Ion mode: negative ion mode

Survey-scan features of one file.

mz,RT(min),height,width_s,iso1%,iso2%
304.785,0.22,2.8e1,14,-,-
246.937,0.34,3.8e1,13,-,-
250.939,0.51,3.5e1,33,-,-
248.939,0.56,3.9e1,8,-,-
158.891,0.60,4.1e1,39,-,-
164.892,0.66,4.6e1,38,-,-
288.932,0.71,5.9e2,4,25,23
272.955,0.71,5.3e2,4,-,-
158.975,0.71,3.1e2,5,21,22
174.953,0.71,2.3e2,5,-,-
274.955,0.71,2.0e2,4,-,-
273.959,0.71,1.9e2,4,-,-
114.988,0.71,9.7e1,4,-,-
146.960,0.71,9.0e1,4,-,-
130.981,0.71,7.2e1,4,-,-
632.722,0.77,6.1e2,3,-,-
259.020,0.83,3.6e2,4,-,-
394.944,0.83,1.7e2,3,-,-
517.141,0.85,1.1e2,4,-,-
565.041,0.88,1.7e3,5,22,-
602.999,0.88,2.4e2,3,-,-
316.738,0.90,2.6e2,4,-,-
535.031,0.90,1.4e2,5,-,-
318.737,0.90,9.6e1,5,-,-
261.071,0.90,8.8e1,5,-,-
195.049,0.92,6.1e2,4,-,-
606.071,0.92,5.7e2,4,27,-
360.713,0.92,2.5e2,6,-,-
362.714,0.92,2.2e2,6,-,-
404.098,0.92,3.5e1,9,-,-
536.158,0.94,2.9e3,3,-,-
503.158,0.94,3.3e2,3,-,-
439.078,0.94,3.1e2,6,-,-
601.124,0.94,2.3e2,4,-,-
540.051,0.94,1.1e2,7,-,-
323.030,0.94,6.6e1,7,-,-
480.999,0.94,4.0e1,9,-,-
341.105,0.95,8.5e2,5,-,-
540.047,0.95,1.1e2,6,-,-
377.085,0.95,6.3e1,12,-,-
